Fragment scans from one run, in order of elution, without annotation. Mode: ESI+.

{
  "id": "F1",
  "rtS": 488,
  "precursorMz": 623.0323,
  "ions": [[248.9812,4.9],[269.9365,5.8],[287.9495,6.6],[289.9439,9.0],[290.9280,5.0],[291.9400,4.1],[331.9516,13.7],[351.9582,8.5],[352.9425,4.9],[393.9708,24.1],[413.9757,17.8],[415.9727,15.9],[416.9606,4.4],[455.9873,24.9],[457.9791,7.8],[475.9941,25.8],[477.9887,41.2],[478.9834,5.8],[540.0067,100.0],[541.0101,15.0],[558.0164,39.2],[623.0327,80.0]]
}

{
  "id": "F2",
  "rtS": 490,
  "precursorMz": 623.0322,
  "ions": [[269.9383,6.6],[287.9533,6.3],[289.9436,11.9],[290.9289,6.1],[291.9390,5.3],[329.9591,5.2],[331.9540,16.7],[333.9475,5.5],[351.9588,10.0],[353.9597,4.9],[373.9633,6.3],[393.9706,29.0],[413.9771,21.2],[415.9727,17.7],[455.9880,25.2],[457.9842,8.5],[475.9938,31.3],[477.9883,44.1],[540.0058,100.0],[541.0098,12.4],[558.0186,33.1],[623.0339,86.9]]
}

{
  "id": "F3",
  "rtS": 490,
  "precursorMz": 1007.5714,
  "ions": [[107.0069,4.2],[123.0793,3.6],[123.1160,5.0],[140.0627,4.0],[161.1319,4.0],[189.1649,3.5],[284.8107,6.0],[343.7885,3.6],[355.0545,4.1],[360.2633,3.8],[405.1354,3.7],[407.7162,4.5],[644.0331,4.0],[679.3448,8.3],[680.3422,3.7],[705.3467,22.2],[706.3356,8.0],[845.5229,4.3],[906.9604,3.6],[1004.3559,4.2],[1005.6813,3.7],[1007.5715,100.0]]
}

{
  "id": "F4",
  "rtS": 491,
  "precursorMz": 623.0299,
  "ions": [[287.9467,4.2],[289.9389,10.8],[291.9365,4.8],[331.9500,11.0],[351.9565,7.3],[353.9485,5.6],[373.9645,5.0],[391.9695,4.2],[393.9663,23.9],[395.9630,4.8],[413.9756,17.4],[415.9705,15.2],[455.9846,20.0],[457.9786,6.9],[475.9907,20.1],[477.9868,40.8],[478.9820,6.0],[540.0023,100.0],[541.0042,14.0],[558.0129,33.2],[559.0108,4.4],[623.0289,87.3]]
}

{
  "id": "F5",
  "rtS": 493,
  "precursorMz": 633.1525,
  "ions": [[167.0578,7.2],[169.0545,5.0],[223.0661,12.5],[224.0612,9.1],[225.0416,13.2],[226.0331,5.8],[285.0100,10.7],[286.0106,10.6],[287.0138,7.6],[299.0597,12.3],[300.0553,6.4],[301.0571,19.0],[329.2328,5.0],[355.0622,10.5],[356.0687,11.3],[357.0586,21.2],[358.0648,17.8],[360.0350,7.1],[373.0962,4.3],[374.0834,4.6],[431.0834,4.8],[633.1495,100.0]]
}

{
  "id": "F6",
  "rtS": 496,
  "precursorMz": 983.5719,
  "ions": [[123.1039,3.5],[147.1185,5.0],[149.0964,4.1],[201.0745,3.6],[237.0398,4.2],[279.1494,4.6],[285.8189,3.9],[316.9766,4.1],[347.0904,3.6],[365.1033,5.7],[403.1085,7.8],[466.2601,3.6],[681.3440,18.4],[681.3841,14.2],[682.3419,8.3],[683.3600,4.2],[705.3699,7.1],[706.3535,7.2],[956.9988,4.2],[980.5610,3.8],[981.5650,5.3],[983.5827,100.0]]
}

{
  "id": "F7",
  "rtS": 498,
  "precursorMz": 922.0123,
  "ions": [[140.0588,5.4],[168.1461,6.7],[184.0730,7.9],[285.8082,4.9],[463.2931,4.9],[487.8796,6.0],[515.5857,5.5],[753.4440,5.4],[816.4766,7.5],[887.6503,6.0],[922.0128,100.0]]
}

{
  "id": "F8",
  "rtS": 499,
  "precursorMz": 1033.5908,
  "ions": [[120.9891,3.2],[258.2341,2.4],[356.0602,2.3],[359.2533,4.3],[365.0962,2.3],[385.2724,2.7],[505.0625,2.4],[543.2979,3.0],[546.6378,2.9],[589.0138,2.4],[705.3379,10.3],[706.3454,4.6],[707.3242,2.3],[731.2994,2.5],[731.3633,19.7],[732.3618,8.2],[791.4496,2.8],[793.4895,3.6],[794.5082,2.3],[871.5316,3.5],[872.5422,2.4],[1033.5891,100.0]]
}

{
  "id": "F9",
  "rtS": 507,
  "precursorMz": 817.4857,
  "ions": [[101.0242,6.5],[121.1021,5.6],[133.0986,5.1],[135.1207,5.5],[147.1176,4.2],[159.1171,7.5],[161.0926,4.3],[161.1319,5.7],[185.0408,4.9],[241.1959,5.2],[267.2141,5.4],[284.8167,4.5],[333.2367,13.1],[334.2471,12.8],[359.2573,7.7],[515.2666,12.9],[516.2663,7.4],[517.2776,100.0],[518.2817,19.1],[543.2881,29.4],[544.2966,10.4],[817.4834,30.5]]
}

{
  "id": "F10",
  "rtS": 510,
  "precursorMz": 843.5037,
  "ions": [[97.0298,2.3],[99.0478,2.4],[101.0089,2.6],[102.0673,2.7],[107.0888,3.1],[133.0657,2.3],[147.1124,2.9],[173.0665,2.5],[184.0774,5.0],[243.0832,11.1],[255.2268,2.2],[291.2194,3.1],[331.2318,2.5],[351.2175,2.2],[385.2772,2.2],[515.2603,40.5],[516.2641,8.5],[517.2673,4.4],[569.3102,19.1],[570.3088,13.3],[571.3080,3.9],[843.5024,100.0]]
}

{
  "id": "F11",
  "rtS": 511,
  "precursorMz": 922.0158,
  "ions": [[107.9648,5.1],[171.1540,4.3],[190.9016,7.1],[247.1664,6.2],[262.0966,4.5],[280.8273,4.4],[284.8089,9.1],[290.0546,5.0],[421.3319,4.3],[587.9388,4.5],[658.0261,4.7],[922.0158,100.0]]
}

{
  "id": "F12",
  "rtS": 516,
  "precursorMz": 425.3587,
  "ions": [[115.9562,4.5],[169.0442,5.3],[189.0511,4.7],[213.2015,4.4],[284.8111,3.9],[295.1118,4.8],[311.1488,4.4],[361.3432,3.9],[425.3596,100.0]]
}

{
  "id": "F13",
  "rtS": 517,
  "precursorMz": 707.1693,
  "ions": [[223.0629,7.6],[224.0678,2.0],[225.0449,5.1],[239.0972,1.4],[267.0060,1.5],[285.0076,3.8],[286.0075,3.0],[287.0077,2.5],[299.0622,6.9],[300.0640,5.7],[301.0598,6.8],[355.0653,5.0],[356.0669,6.5],[357.0653,8.5],[358.0675,2.2],[359.0243,4.6],[360.0327,2.2],[361.0289,5.0],[362.0279,2.2],[373.0989,2.1],[431.0912,1.8],[707.1696,100.0]]
}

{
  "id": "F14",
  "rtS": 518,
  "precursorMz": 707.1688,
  "ions": [[109.1031,4.6],[123.0466,3.8],[167.0526,4.2],[223.0656,4.3],[224.0701,6.6],[227.0334,6.3],[284.8087,6.2],[287.0064,4.6],[299.0577,8.2],[300.0705,3.8],[301.0570,7.1],[355.0681,8.9],[356.0687,3.8],[357.0780,8.1],[358.0659,9.3],[359.0277,3.8],[360.0246,3.8],[361.0324,6.0],[429.0966,7.1],[448.1157,3.9],[551.3313,5.1],[707.1700,100.0]]
}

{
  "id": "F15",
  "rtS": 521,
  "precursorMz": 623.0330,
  "ions": [[269.9359,4.2],[287.9467,6.1],[289.9444,7.4],[291.9373,4.4],[331.9523,14.5],[333.9499,4.2],[351.9580,9.5],[353.9559,6.3],[393.9714,24.1],[395.9669,4.8],[413.9753,17.2],[415.9731,12.8],[455.9871,22.6],[457.9805,8.6],[475.9930,20.8],[477.9887,41.7],[478.9873,5.6],[540.0071,100.0],[541.0095,11.6],[558.0182,35.4],[559.0161,5.2],[623.0336,88.7]]
}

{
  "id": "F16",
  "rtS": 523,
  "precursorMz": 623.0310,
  "ions": [[269.9352,5.7],[287.9449,5.0],[289.9409,8.4],[290.9270,5.8],[311.9456,4.7],[329.9562,4.2],[331.9529,11.1],[351.9563,9.8],[373.9655,3.9],[393.9705,25.4],[395.9646,4.5],[413.9754,14.0],[415.9726,13.4],[455.9824,18.4],[457.9838,6.0],[475.9923,24.9],[477.9871,42.3],[478.9843,3.9],[540.0047,100.0],[541.0076,10.3],[558.0143,27.7],[623.0295,77.8]]
}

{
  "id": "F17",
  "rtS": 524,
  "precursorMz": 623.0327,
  "ions": [[125.9929,5.5],[269.9384,6.8],[289.9430,11.6],[290.9298,6.6],[291.9401,6.8],[329.9573,6.2],[331.9532,17.8],[333.9507,6.2],[351.9610,14.9],[353.9577,6.7],[373.9652,6.6],[393.9704,28.8],[413.9783,18.7],[415.9739,17.6],[455.9878,21.7],[457.9824,7.9],[475.9939,30.1],[477.9895,44.4],[540.0065,100.0],[541.0121,13.6],[558.0165,39.3],[623.0324,88.6]]
}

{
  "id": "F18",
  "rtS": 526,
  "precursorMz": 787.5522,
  "ions": [[107.9734,4.3],[111.0812,4.1],[121.0602,5.4],[132.9881,3.9],[152.0780,4.6],[167.0592,4.4],[183.0676,4.6],[184.0742,20.1],[185.0755,5.5],[190.8978,12.5],[196.9096,4.9],[203.1799,4.6],[219.0631,3.7],[237.0551,4.7],[239.0829,3.9],[282.8202,4.5],[284.8181,5.0],[286.8147,5.2],[361.2613,3.9],[523.3377,3.7],[721.4719,3.9],[787.5551,100.0]]
}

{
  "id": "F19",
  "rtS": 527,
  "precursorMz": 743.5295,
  "ions": [[112.0911,2.2],[155.0512,1.9],[161.1303,2.3],[177.1155,2.2],[190.8992,3.9],[190.9605,2.5],[195.0098,3.8],[205.1541,2.3],[232.9768,2.1],[284.8308,2.2],[289.1931,1.9],[290.9497,1.9],[307.2388,2.0],[311.1672,2.4],[328.1691,2.3],[346.2394,1.9],[409.2358,1.8],[418.9865,2.5],[482.4089,2.2],[557.0714,1.8],[602.4946,2.6],[743.5298,100.0]]
}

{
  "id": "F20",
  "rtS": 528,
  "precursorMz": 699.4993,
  "ions": [[177.1202,2.1],[181.0784,1.8],[190.9038,5.0],[195.9857,1.7],[223.0618,2.4],[230.1380,1.8],[242.2029,1.8],[254.0881,1.7],[278.8691,2.1],[284.8173,3.0],[285.8189,2.5],[299.0670,1.9],[353.0468,1.7],[370.7039,1.9],[383.3141,2.3],[404.3926,1.7],[499.3577,1.9],[534.4593,1.8],[563.2963,1.8],[581.4628,1.7],[680.4311,1.9],[699.5034,100.0]]
}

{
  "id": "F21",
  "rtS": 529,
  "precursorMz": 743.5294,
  "ions": [[129.0710,5.8],[149.0894,5.5],[149.1398,4.6],[167.0594,5.0],[181.0721,6.5],[191.1905,4.7],[195.0069,5.8],[236.1256,4.5],[238.2523,4.9],[239.0911,8.9],[275.0905,4.6],[311.0216,5.0],[319.2444,4.8],[335.1207,5.4],[367.2057,5.2],[381.1746,4.7],[416.1041,4.8],[466.1275,4.5],[493.2533,5.2],[555.2632,5.6],[574.4680,4.5],[743.5295,100.0]]
}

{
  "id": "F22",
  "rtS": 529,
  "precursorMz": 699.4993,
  "ions": [[121.1051,3.1],[157.0195,1.9],[178.8490,2.0],[184.8188,1.9],[186.1382,2.7],[190.9036,2.7],[191.0636,2.0],[194.1183,2.4],[206.8920,3.1],[208.1802,2.3],[223.9960,2.0],[231.0012,2.2],[267.1258,2.8],[285.0144,3.6],[311.2832,2.6],[342.7719,2.4],[355.0494,2.0],[359.0306,3.4],[427.0573,2.2],[499.3064,1.9],[617.4209,2.5],[699.5013,100.0]]
}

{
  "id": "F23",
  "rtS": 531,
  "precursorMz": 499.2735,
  "ions": [[150.9355,6.4],[151.1133,5.3],[155.1013,5.4],[157.1008,6.0],[165.1676,6.8],[241.2616,6.7],[269.2186,6.0],[299.1396,7.3],[367.1579,5.9],[497.3988,35.6],[499.2744,100.0]]
}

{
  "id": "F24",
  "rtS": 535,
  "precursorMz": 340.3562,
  "ions": [[95.0753,4.7],[100.0791,6.5],[102.0913,10.5],[107.0881,8.0],[109.1053,6.4],[116.1081,6.9],[121.1033,5.2],[129.0979,5.4],[170.1512,3.7],[186.1869,6.4],[196.0714,4.0],[200.1995,4.7],[215.2185,3.8],[256.2623,6.7],[297.3356,6.3],[303.2991,5.9],[338.3565,4.0],[340.3589,100.0]]
}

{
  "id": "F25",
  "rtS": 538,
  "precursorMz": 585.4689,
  "ions": [[121.1041,2.0],[123.0792,2.1],[184.9822,1.7],[195.1431,1.8],[259.1650,1.9],[281.2980,1.9],[283.2747,2.5],[286.2249,2.1],[383.2458,1.9],[415.0258,1.7],[449.2405,1.6],[455.9757,2.6],[475.9935,1.8],[477.9782,1.7],[558.0110,6.5],[583.2515,2.6],[583.4446,1.9],[585.4694,100.0]]
}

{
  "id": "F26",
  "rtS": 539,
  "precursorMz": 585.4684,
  "ions": [[107.9630,3.0],[137.1296,3.0],[147.1180,4.1],[182.1087,3.7],[193.0832,3.1],[203.0102,2.9],[216.1452,3.0],[223.1152,3.4],[235.0180,3.1],[281.2743,5.8],[282.2829,4.4],[283.2896,3.2],[308.3083,3.4],[327.1464,3.6],[336.1703,3.0],[342.1563,3.0],[375.3288,3.2],[383.3392,3.0],[456.9487,3.3],[558.0139,9.4],[583.3748,5.4],[585.4716,100.0]]
}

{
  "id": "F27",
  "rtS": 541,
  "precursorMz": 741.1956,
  "ions": [[149.0449,10.5],[167.0561,50.4],[225.0414,29.9],[226.0428,8.7],[239.0955,37.8],[240.0936,7.6],[281.0497,19.0],[285.0075,14.0],[299.0607,100.0],[300.0620,28.5],[301.0559,14.0],[303.0272,4.7],[341.0151,4.9],[344.9767,17.8],[355.0696,11.6],[356.0709,5.7],[359.0273,48.3],[360.0292,14.4],[361.0240,5.9],[415.0343,19.0],[416.0375,5.6],[429.0915,4.7]]
}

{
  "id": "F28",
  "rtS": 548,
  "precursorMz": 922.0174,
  "ions": [[125.0604,4.3],[142.0565,5.7],[188.8710,4.9],[190.9030,10.9],[195.0555,4.3],[219.0976,5.2],[220.0893,4.8],[240.8831,4.5],[249.1781,3.9],[263.1242,3.9],[293.1463,4.2],[526.1995,4.3],[553.3767,4.3],[587.5492,4.1],[632.5509,4.6],[922.0142,100.0]]
}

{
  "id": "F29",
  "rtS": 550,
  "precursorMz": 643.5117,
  "ions": [[104.9807,3.9],[107.9669,6.2],[123.0830,4.5],[124.1218,6.2],[145.0654,13.1],[145.0849,4.5],[161.0984,3.9],[163.0698,4.4],[166.1670,4.0],[204.9776,5.0],[237.2203,20.5],[260.1739,4.6],[266.2476,15.6],[287.2458,5.3],[294.2425,8.6],[301.2901,5.1],[313.1226,4.2],[321.2205,3.9],[381.2752,6.9],[382.2804,4.7],[641.4774,4.1],[643.5135,100.0]]
}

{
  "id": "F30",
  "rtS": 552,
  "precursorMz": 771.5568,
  "ions": [[137.1331,2.6],[161.9706,2.6],[169.0853,2.6],[181.0876,3.2],[184.0740,2.7],[197.1336,3.1],[213.0023,3.0],[237.1110,6.0],[255.1719,3.2],[285.2388,3.1],[337.1108,3.0],[346.1894,3.2],[415.3823,3.5],[423.1031,3.2],[431.1861,3.3],[502.1041,3.2],[577.4682,2.8],[661.3623,3.0],[682.4784,2.7],[711.4821,4.6],[737.5439,3.4],[771.5604,100.0]]
}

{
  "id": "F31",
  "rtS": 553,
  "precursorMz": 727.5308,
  "ions": [[119.0830,2.6],[166.0980,2.7],[169.0836,2.6],[170.0563,2.7],[176.0682,2.6],[185.8863,3.1],[197.0890,3.5],[217.1571,2.7],[225.0458,2.9],[243.0721,3.2],[284.8126,3.1],[293.1569,3.4],[322.0675,2.9],[335.1794,3.4],[355.0619,4.2],[381.1602,2.9],[449.1388,3.0],[451.1653,3.1],[471.2841,2.9],[662.4410,3.0],[686.4583,4.6],[727.5308,100.0]]
}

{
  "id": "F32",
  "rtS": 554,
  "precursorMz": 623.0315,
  "ions": [[245.9337,4.0],[269.9368,4.6],[289.9433,6.3],[290.9276,5.1],[331.9534,12.5],[351.9588,9.2],[353.9506,4.5],[373.9651,5.0],[391.9718,4.0],[393.9706,24.2],[395.9673,4.3],[413.9748,14.8],[415.9729,11.5],[455.9848,24.2],[457.9810,6.7],[475.9922,26.5],[477.9892,32.7],[478.9864,6.6],[540.0050,100.0],[541.0091,10.3],[558.0181,29.1],[623.0319,62.6]]
}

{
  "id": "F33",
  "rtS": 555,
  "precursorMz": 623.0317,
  "ions": [[269.9403,5.4],[287.9464,5.4],[289.9423,11.2],[290.9230,5.4],[309.9512,5.0],[329.9553,4.9],[331.9553,12.1],[351.9600,7.9],[353.9559,6.5],[373.9657,4.2],[393.9707,23.5],[395.9615,6.0],[413.9747,15.8],[415.9721,12.9],[455.9894,19.7],[457.9815,8.4],[475.9923,22.9],[477.9881,38.1],[540.0063,100.0],[541.0117,12.3],[558.0157,34.5],[623.0326,73.2]]
}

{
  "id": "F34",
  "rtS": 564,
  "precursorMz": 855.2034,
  "ions": [[132.1045,5.5],[190.9031,9.1],[223.0617,5.5],[224.0662,6.8],[239.0900,5.7],[285.0102,15.8],[296.2120,5.2],[297.0750,6.0],[299.0621,20.8],[300.0596,6.3],[341.0094,6.5],[355.0675,24.4],[356.0659,20.5],[357.0662,19.6],[359.0216,10.5],[360.0330,7.2],[361.0324,10.5],[373.1002,6.5],[375.0924,7.7],[430.0835,8.2],[431.0895,12.3],[855.2088,100.0]]
}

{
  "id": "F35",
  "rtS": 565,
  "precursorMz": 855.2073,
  "ions": [[167.0543,7.5],[168.0581,4.6],[223.0636,12.0],[225.0503,4.6],[285.0110,10.0],[287.0071,4.4],[299.0604,15.9],[300.0574,13.3],[301.0619,10.9],[355.0664,34.2],[356.0693,30.6],[357.0659,24.7],[358.0672,7.6],[359.0222,10.4],[360.0299,6.4],[361.0237,12.7],[362.0278,5.4],[371.1006,7.7],[372.0993,5.0],[373.0931,6.8],[431.0781,4.8],[855.2078,100.0]]
}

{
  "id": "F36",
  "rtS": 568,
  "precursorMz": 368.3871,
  "ions": [[102.0922,14.6],[116.1097,8.4],[138.0519,5.9],[157.0140,8.2],[159.1155,4.9],[165.0516,5.1],[200.1979,6.8],[259.9182,4.9],[270.2612,6.1],[307.2027,5.1],[308.1681,8.2],[321.1510,5.0],[368.3895,100.0]]
}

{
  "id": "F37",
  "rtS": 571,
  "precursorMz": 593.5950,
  "ions": [[125.1279,5.6],[176.0639,5.3],[184.8886,9.3],[194.0243,4.9],[223.0922,4.5],[276.7285,6.9],[279.0783,4.9],[300.0522,4.4],[309.3231,21.7],[310.2042,5.8],[310.2556,7.7],[310.3125,100.0],[311.2796,6.0],[311.3134,48.9],[312.3149,5.3],[314.2754,5.5],[327.3313,34.2],[328.3424,7.6],[344.7737,6.0],[429.0870,5.3],[527.2762,4.4],[591.5967,4.4]]
}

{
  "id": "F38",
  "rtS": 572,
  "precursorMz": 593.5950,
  "ions": [[309.3209,21.8],[310.3093,100.0],[311.3097,20.5],[327.3351,29.4],[328.3387,7.2]]
}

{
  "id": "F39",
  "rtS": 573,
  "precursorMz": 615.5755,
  "ions": [[101.0623,4.6],[123.0518,5.4],[161.1318,4.9],[181.0835,4.9],[190.0568,4.5],[197.0744,5.1],[200.1158,4.4],[252.9436,4.8],[264.0804,5.6],[273.1039,5.8],[357.2260,5.2],[420.1130,4.6],[552.3173,4.8],[613.3247,4.4],[613.5180,5.2],[615.5782,100.0]]
}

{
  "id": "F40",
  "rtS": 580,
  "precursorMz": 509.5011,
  "ions": [[150.1339,4.5],[167.0710,4.7],[176.1552,4.6],[177.0830,5.7],[226.1513,5.2],[226.2152,20.0],[230.1979,6.4],[254.2471,100.0],[255.2505,14.0],[271.2747,6.0],[282.2769,87.1],[283.2778,20.3],[290.8229,5.2],[299.2994,11.5],[303.0417,5.2],[310.3193,6.3],[311.0984,5.7],[311.3074,6.8],[369.1505,5.3],[404.7816,4.5],[466.3873,5.2],[493.2480,5.5]]
}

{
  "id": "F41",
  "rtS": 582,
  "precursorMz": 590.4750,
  "ions": [[95.0882,8.0],[109.1004,4.3],[163.8831,4.0],[210.0708,4.9],[235.1423,4.1],[237.0619,4.3],[280.9827,5.0],[282.2849,4.6],[307.1541,4.7],[309.3270,7.3],[310.3110,100.0],[311.3216,7.0],[327.3355,24.3],[335.8954,4.1],[337.1259,4.4],[348.2408,6.1],[475.3214,4.2],[484.4491,4.9],[587.4872,4.8],[587.5544,17.2],[588.5505,16.2],[590.4735,82.6]]
}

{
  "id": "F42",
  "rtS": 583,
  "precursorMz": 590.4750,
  "ions": [[139.1097,6.5],[143.0355,6.2],[235.1086,5.3],[239.0921,8.7],[260.9890,5.1],[282.2795,9.9],[309.3259,12.8],[310.2607,7.2],[310.3090,78.1],[311.1313,6.4],[311.3188,11.0],[327.3359,20.2],[347.2706,17.3],[348.2467,25.7],[349.2509,11.6],[378.1105,4.9],[394.9832,5.4],[432.2562,5.0],[437.1747,6.2],[587.5440,15.4],[588.5581,21.3],[590.4782,100.0]]
}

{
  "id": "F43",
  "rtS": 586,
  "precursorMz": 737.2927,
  "ions": [[165.0959,4.2],[178.8940,4.9],[185.9956,3.5],[219.0931,3.5],[240.9803,3.9],[291.9243,3.9],[299.0610,5.1],[309.2823,3.4],[317.0948,3.7],[345.1215,5.1],[346.1535,5.9],[365.2000,4.1],[399.1750,4.1],[408.9524,3.5],[433.1778,3.4],[457.2429,15.3],[458.2550,9.6],[533.1253,4.3],[569.3806,100.0],[570.3812,27.2],[571.3844,5.8],[574.4056,3.4]]
}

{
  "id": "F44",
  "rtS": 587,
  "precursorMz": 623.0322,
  "ions": [[204.9757,5.9],[287.9513,6.2],[289.9453,10.3],[290.9273,8.4],[291.9362,6.3],[331.9498,13.2],[349.9615,6.2],[351.9553,11.6],[354.9459,6.0],[393.9692,26.3],[395.9629,6.4],[413.9795,17.6],[415.9731,23.8],[455.9863,26.8],[457.9876,7.0],[475.9958,23.3],[477.9905,39.5],[478.9821,7.0],[540.0075,100.0],[541.0037,11.0],[558.0183,42.0],[623.0326,80.9]]
}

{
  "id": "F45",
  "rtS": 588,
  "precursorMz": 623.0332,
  "ions": [[269.9457,8.9],[287.9470,6.0],[292.9293,5.5],[309.9481,8.7],[331.9544,7.5],[333.9510,5.4],[349.9586,5.9],[351.9617,7.9],[373.9586,6.0],[393.9715,26.5],[395.9656,5.4],[411.9801,5.9],[413.9740,8.8],[415.9689,12.8],[416.9560,7.4],[455.9924,19.7],[475.9917,16.8],[477.9901,57.3],[540.0063,100.0],[541.0107,13.5],[558.0165,32.6],[623.0314,93.0]]
}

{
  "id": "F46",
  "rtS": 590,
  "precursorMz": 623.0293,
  "ions": [[247.9385,7.7],[248.9832,5.8],[287.9487,5.7],[289.9449,6.9],[290.9242,6.2],[331.9511,14.4],[333.9459,7.8],[349.9722,7.9],[351.9577,14.1],[353.9510,6.1],[393.9698,26.7],[413.9785,19.5],[415.9734,15.4],[455.9839,28.0],[457.9799,10.1],[475.9916,24.3],[477.9881,50.7],[478.9953,8.6],[540.0051,100.0],[541.0128,7.5],[558.0143,29.7],[623.0345,78.2]]
}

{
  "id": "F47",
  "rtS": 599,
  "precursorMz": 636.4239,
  "ions": [[121.1005,7.7],[124.0079,5.6],[165.0890,5.9],[195.0668,5.2],[195.1427,5.5],[242.0710,5.9],[251.0523,5.3],[289.0886,5.3],[325.9968,5.4],[327.3369,6.0],[334.2417,7.1],[352.2466,7.8],[379.1816,7.4],[396.2171,15.6],[409.2393,6.0],[420.2185,6.6],[435.2282,6.2],[438.2299,19.1],[549.3380,5.9],[633.4092,5.8],[633.5035,5.5],[636.4216,100.0]]
}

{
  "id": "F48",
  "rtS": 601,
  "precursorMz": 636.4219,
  "ions": [[123.9408,5.1],[149.1308,5.6],[151.0012,4.0],[154.0952,4.6],[172.9824,4.2],[196.0672,4.1],[201.1194,4.6],[252.2705,4.0],[299.1391,5.0],[305.2900,4.9],[310.3085,8.2],[334.2416,6.3],[335.2528,6.3],[337.1613,4.5],[352.2549,14.0],[389.9874,4.9],[411.2098,5.4],[438.2429,5.3],[461.2470,7.2],[469.3705,4.1],[574.4459,4.3],[636.4304,100.0]]
}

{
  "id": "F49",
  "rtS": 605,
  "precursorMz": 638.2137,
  "ions": [[104.9975,5.1],[106.0866,5.6],[125.0634,5.1],[133.9796,5.6],[149.9832,5.0],[169.0840,5.1],[181.9521,5.1],[214.2554,6.0],[250.0745,5.5],[327.3335,8.7],[338.0695,5.1],[344.7555,5.3],[352.2492,10.7],[377.1624,5.1],[394.1774,5.6],[396.2125,7.7],[420.2011,5.7],[435.1088,5.9],[449.8604,5.7],[635.4172,5.1],[636.1252,5.5],[636.4226,100.0]]
}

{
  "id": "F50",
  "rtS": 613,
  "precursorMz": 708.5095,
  "ions": [[175.1337,3.3],[383.1397,5.7],[439.2039,26.9],[440.2112,7.9],[495.2623,100.0],[496.2690,33.6],[497.2626,7.3],[551.3253,88.0],[551.4314,3.3],[552.3312,41.2],[553.3204,6.6],[607.2307,3.3],[607.3918,62.5],[608.3954,33.4],[609.3906,5.0],[610.4052,3.2],[663.4525,48.5],[664.4592,18.7],[665.4525,5.0]]
}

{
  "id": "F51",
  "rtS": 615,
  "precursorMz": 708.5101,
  "ions": [[383.1357,3.1],[439.2026,23.7],[440.2059,5.1],[495.2639,99.7],[496.2703,32.1],[497.2730,5.6],[551.3267,100.0],[552.3314,33.9],[553.3398,7.1],[607.3892,72.2],[608.3946,27.2],[609.3963,6.6],[663.4530,40.9],[664.4545,20.4],[665.4663,4.6]]
}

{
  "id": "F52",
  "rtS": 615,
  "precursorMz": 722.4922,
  "ions": [[439.2003,5.8],[495.2615,26.0],[496.2663,8.4],[551.3260,27.2],[552.3353,10.2],[607.3887,19.8],[608.3948,9.6],[663.4558,6.2],[664.4617,4.6],[685.4363,100.0],[686.4376,5.1]]
}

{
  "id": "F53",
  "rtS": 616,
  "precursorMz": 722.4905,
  "ions": [[439.2122,3.1],[495.2657,22.4],[496.2695,8.6],[551.3310,20.0],[552.3322,10.3],[607.3841,15.9],[608.4063,7.2],[609.4011,3.8],[663.4567,6.4],[664.4824,3.8],[685.4401,100.0],[686.4668,6.5]]
}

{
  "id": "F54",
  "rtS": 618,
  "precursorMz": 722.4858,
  "ions": [[139.1440,6.7],[158.9706,6.5],[198.1751,6.8],[216.9104,8.5],[217.0645,5.8],[221.0413,5.5],[226.9496,10.6],[235.1254,7.3],[321.1252,5.6],[399.1683,6.1],[440.2024,7.1],[495.2753,22.6],[496.2629,18.7],[525.1088,5.9],[551.3311,15.9],[552.3346,6.7],[607.3799,12.9],[608.3925,21.1],[663.4533,7.0],[685.3196,7.0],[685.4351,100.0],[686.4511,14.8]]
}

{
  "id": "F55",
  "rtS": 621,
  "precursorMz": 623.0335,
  "ions": [[221.0920,9.8],[227.9559,11.2],[287.9825,14.3],[288.9297,9.6],[291.9411,10.5],[309.9477,10.1],[331.9547,19.2],[334.9454,8.8],[351.9688,9.8],[373.9642,12.5],[393.9745,19.9],[413.9805,32.1],[415.9782,11.4],[416.9698,12.1],[455.9881,31.7],[475.9846,22.4],[477.9812,46.2],[540.0039,100.0],[541.0063,11.0],[558.0154,56.0],[621.3933,9.5],[623.0305,92.3]]
}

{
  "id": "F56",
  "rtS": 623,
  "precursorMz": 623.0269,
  "ions": [[123.0460,7.9],[132.9875,11.2],[168.0061,9.8],[269.9292,10.5],[287.9429,9.7],[291.9361,12.0],[311.9498,10.2],[331.9522,18.5],[351.9620,18.2],[393.9631,16.6],[394.9564,8.1],[395.9589,8.8],[413.9797,12.9],[415.9788,11.2],[455.9897,17.8],[475.9938,19.6],[477.9908,36.3],[478.9796,10.5],[540.0032,84.1],[541.0164,19.1],[558.0159,17.3],[623.0357,100.0]]
}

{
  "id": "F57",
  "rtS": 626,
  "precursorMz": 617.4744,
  "ions": [[123.0396,3.6],[158.9637,3.1],[161.1373,3.2],[209.0824,7.0],[211.0957,4.9],[223.0315,3.4],[227.0294,3.3],[234.9190,4.0],[265.1545,3.6],[268.0252,3.7],[334.8526,3.5],[437.1883,3.3],[499.0141,3.2],[499.2190,3.6],[527.3561,3.9],[532.4664,3.2],[559.3134,5.2],[559.4405,3.7],[559.5183,100.0],[560.5175,61.7],[561.5284,9.5],[615.5825,8.8]]
}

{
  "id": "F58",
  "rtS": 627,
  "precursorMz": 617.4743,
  "ions": [[170.9689,4.6],[184.9747,4.5],[188.9060,4.9],[196.8707,4.9],[216.9197,8.1],[233.1339,4.7],[246.0074,5.2],[292.9991,4.7],[307.0019,6.7],[329.9877,7.0],[445.1830,5.4],[450.3376,5.4],[451.1899,5.3],[540.0012,10.4],[555.3897,6.5],[559.5177,100.0],[560.5147,13.9],[561.4937,6.5],[615.5728,12.7]]
}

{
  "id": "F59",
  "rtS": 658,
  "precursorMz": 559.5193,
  "ions": [[156.9502,45.8],[158.9614,100.0],[165.0550,56.5],[176.0729,53.4],[179.1100,42.0],[236.0405,41.2],[245.1320,40.4],[279.0762,51.9],[295.0519,41.2],[296.1413,45.0],[309.1215,48.8],[334.1070,40.4],[342.0734,42.0],[359.1427,55.7],[393.0419,54.9],[431.1895,46.6]]
}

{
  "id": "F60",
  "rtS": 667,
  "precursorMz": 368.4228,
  "ions": [[175.0180,3.7],[200.0665,6.3],[217.0809,5.0],[255.1273,5.2],[303.1676,4.3],[309.0312,3.7],[366.0484,3.9],[368.4249,100.0]]
}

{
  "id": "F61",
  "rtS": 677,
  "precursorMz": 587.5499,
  "ions": [[137.0235,5.5],[158.9646,17.9],[163.0811,4.5],[177.0387,6.5],[181.0837,4.6],[193.1071,4.8],[197.0782,5.2],[207.0202,5.7],[216.9788,7.6],[226.9471,4.7],[229.0042,5.5],[239.0880,8.4],[243.0643,4.6],[254.0696,5.7],[282.1375,5.0],[286.9862,8.5],[295.0255,4.9],[315.1957,6.8],[383.0262,6.8],[388.0878,4.8],[584.2635,6.5],[587.5449,100.0]]
}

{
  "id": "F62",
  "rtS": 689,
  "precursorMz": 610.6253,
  "ions": [[140.9732,5.5],[177.1661,6.9],[184.8988,6.4],[192.8966,6.4],[204.0620,7.6],[205.0476,9.9],[255.0259,5.6],[281.2944,20.3],[282.2761,100.0],[283.2803,14.4],[284.1177,5.6],[299.3073,41.8],[300.2950,13.1],[309.3267,31.2],[310.3098,79.4],[311.3121,23.1],[312.3095,6.5],[327.3344,39.2],[328.3394,10.9],[353.2626,5.4],[403.0340,5.7],[565.5695,26.4]]
}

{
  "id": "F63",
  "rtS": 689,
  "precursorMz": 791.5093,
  "ions": [[97.1020,6.2],[147.0391,4.8],[156.9509,6.0],[158.9682,30.0],[188.9755,4.9],[189.0167,5.9],[199.0421,5.7],[216.9185,6.2],[226.9486,25.9],[278.1520,5.1],[300.2141,7.0],[302.8898,4.8],[311.0009,5.2],[320.8584,4.8],[333.9042,4.8],[405.0793,6.9],[407.2023,5.9],[414.1950,5.5],[449.9554,5.8],[587.5469,100.0],[588.5546,42.5],[589.5588,11.2]]
}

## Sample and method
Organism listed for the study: Coral
Acquired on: Q Exactive
Project: Coral Organelles
MassIVE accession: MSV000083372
